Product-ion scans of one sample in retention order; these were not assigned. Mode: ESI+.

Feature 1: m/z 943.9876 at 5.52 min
141.0592 | 23; 184.0745 | 20; 209.0224 | 29; 232.9834 | 18; 286.8013 | 19; 368.0537 | 16; 393.4781 | 20; 547.8152 | 21; 615.0381 | 24; 943.9900 | 100

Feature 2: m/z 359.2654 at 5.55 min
88.0393 | 28; 113.0321 | 28; 121.1074 | 12; 131.0445 | 9; 256.2284 | 62; 257.2314 | 37; 276.0012 | 9; 299.2326 | 100; 300.2303 | 22; 315.3706 | 11

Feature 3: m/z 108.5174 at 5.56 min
77.9983 | 19; 81.9394 | 47; 86.0036 | 64; 87.0014 | 100

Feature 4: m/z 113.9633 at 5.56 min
95.0337 | 6; 113.9640 | 100

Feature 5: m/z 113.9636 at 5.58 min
90.9485 | 8; 103.9504 | 10; 113.9632 | 100

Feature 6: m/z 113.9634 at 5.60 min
90.9468 | 13; 102.9510 | 17; 113.9633 | 100

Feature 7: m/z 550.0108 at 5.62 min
133.9722 | 15; 351.1022 | 11; 509.9712 | 13; 526.0035 | 23; 526.9932 | 100; 527.4959 | 19; 527.9982 | 23; 538.5081 | 20; 539.0118 | 17; 550.0030 | 17

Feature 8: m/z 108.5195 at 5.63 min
77.9978 | 27; 86.0063 | 100; 98.0151 | 70

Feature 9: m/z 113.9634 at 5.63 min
90.9515 | 6; 96.0887 | 6; 113.9646 | 100

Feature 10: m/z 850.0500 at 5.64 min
185.0721 | 15; 278.8519 | 14; 431.9547 | 21; 482.7865 | 20; 553.9680 | 16; 563.8703 | 19; 701.1838 | 14; 808.0047 | 100; 808.9999 | 41; 850.0403 | 30

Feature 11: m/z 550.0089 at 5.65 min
115.9595 | 74; 214.0229 | 19; 229.9231 | 23; 453.9607 | 17; 508.9892 | 19; 518.7930 | 19; 526.9914 | 100; 527.5111 | 68; 529.5050 | 21; 538.4962 | 57

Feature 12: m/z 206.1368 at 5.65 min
102.0552 | 34; 115.0183 | 26; 129.9555 | 28; 170.1167 | 35; 181.9635 | 21; 187.0902 | 20; 188.0005 | 40; 188.1276 | 36; 194.9793 | 42; 206.1373 | 100

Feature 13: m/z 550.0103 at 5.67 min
115.9599 | 39; 133.9683 | 11; 224.9842 | 10; 508.9938 | 16; 526.9925 | 100; 527.5098 | 22; 527.9796 | 14; 528.9758 | 13; 538.5048 | 32; 545.9454 | 14

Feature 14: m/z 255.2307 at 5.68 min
113.9656 | 36; 115.0603 | 47; 115.0766 | 78; 164.1470 | 37; 191.0862 | 100; 198.0967 | 38; 199.1711 | 39; 221.1951 | 39; 237.2284 | 59; 255.2339 | 85

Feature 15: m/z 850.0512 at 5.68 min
434.0383 | 12; 543.9922 | 11; 563.9594 | 12; 569.8461 | 13; 675.9910 | 14; 746.8985 | 10; 808.0052 | 100; 808.9963 | 25; 809.0512 | 9; 850.0526 | 26

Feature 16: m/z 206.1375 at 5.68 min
77.0383 | 17; 121.0614 | 13; 150.0985 | 12; 164.9428 | 10; 170.1148 | 8; 170.1348 | 17; 176.9744 | 12; 178.9969 | 11; 206.1409 | 100

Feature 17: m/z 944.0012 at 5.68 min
229.9224 | 13; 321.2359 | 17; 404.0024 | 12; 448.3662 | 12; 564.1315 | 15; 635.9757 | 17; 691.8014 | 15; 739.3371 | 13; 911.0618 | 13; 943.9984 | 100

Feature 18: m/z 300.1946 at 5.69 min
141.0607 | 27; 186.1013 | 27; 191.0869 | 94; 194.8768 | 30; 220.9186 | 35; 245.0813 | 41; 280.2325 | 41; 283.2727 | 100; 297.0256 | 28; 298.2780 | 35

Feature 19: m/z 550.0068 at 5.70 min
115.9588 | 54; 328.2547 | 16; 333.1065 | 17; 471.4937 | 16; 505.9790 | 22; 526.9900 | 100; 527.5001 | 24; 537.4974 | 19; 538.4997 | 23; 550.0089 | 15

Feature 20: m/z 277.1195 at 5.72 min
149.0242 | 10; 183.1794 | 11; 191.0905 | 13; 209.1167 | 14; 213.9680 | 9; 214.9404 | 11; 216.9478 | 12; 255.9653 | 13; 261.2306 | 17; 277.1172 | 100

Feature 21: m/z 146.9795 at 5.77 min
105.0112 | 26; 105.9558 | 21; 116.0390 | 33; 123.9641 | 42; 124.0156 | 21; 130.0258 | 32; 132.9661 | 5; 146.9820 | 100

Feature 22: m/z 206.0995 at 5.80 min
76.0739 | 19; 113.9634 | 18; 116.9771 | 18; 146.9779 | 23; 156.0209 | 17; 183.1769 | 61; 188.0030 | 82; 188.1269 | 30; 189.0049 | 18; 195.0797 | 100

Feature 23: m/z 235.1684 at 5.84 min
99.9893 | 5; 150.9290 | 4; 152.9325 | 4; 159.9794 | 2; 173.0784 | 1; 179.1040 | 16; 192.9604 | 3; 195.0995 | 3; 216.9089 | 5; 235.1670 | 100

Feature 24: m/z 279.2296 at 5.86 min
109.0957 | 25; 133.0989 | 19; 165.1328 | 26; 170.1190 | 22; 179.1052 | 19; 221.1448 | 20; 261.2166 | 22; 274.8559 | 21; 277.2195 | 18; 279.2309 | 100

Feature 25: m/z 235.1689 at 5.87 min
111.9839 | 81; 151.9919 | 15; 174.1354 | 34; 179.1030 | 100; 180.1102 | 62; 183.9087 | 85; 194.9897 | 12; 214.1100 | 75

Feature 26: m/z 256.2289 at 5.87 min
85.0973 | 33; 125.0964 | 37; 139.1059 | 27; 157.1562 | 40; 163.1436 | 33; 195.2146 | 36; 214.1083 | 33; 223.0894 | 29; 237.2209 | 100; 256.2274 | 39

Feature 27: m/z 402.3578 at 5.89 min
105.0664 | 17; 150.0251 | 16; 177.0928 | 16; 251.0955 | 16; 270.1893 | 17; 283.2615 | 100; 338.0418 | 15; 341.2636 | 20; 387.2438 | 18; 402.3631 | 97

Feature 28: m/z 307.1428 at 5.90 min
97.9699 | 31; 121.0099 | 23; 135.1156 | 23; 137.0169 | 23; 141.9580 | 25; 151.0417 | 25; 239.8637 | 23; 305.1726 | 26; 305.2518 | 28; 307.1457 | 100

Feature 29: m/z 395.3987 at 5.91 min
123.0679 | 57; 123.0860 | 56; 202.8621 | 43; 217.1107 | 63; 221.1893 | 45; 329.1767 | 100; 333.2375 | 50; 362.3205 | 46; 369.1731 | 57; 393.2809 | 83

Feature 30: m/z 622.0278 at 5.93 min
191.9572 | 4; 228.9083 | 4; 230.9299 | 4; 381.1931 | 4; 398.9624 | 4; 475.9920 | 9; 541.0123 | 4; 558.0220 | 7; 620.2670 | 6; 622.0298 | 100

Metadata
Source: Homo sapiens
Acquired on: maXis
Dentition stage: Mixed
Material: saliva
Extract: methanol-water (4:1)
Method: C18 reverse phase, ESI positive, maXis
Clinical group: severe dental caries
Study: Children Saliva
Keywords: Saliva Childhood Caries Health
Accession: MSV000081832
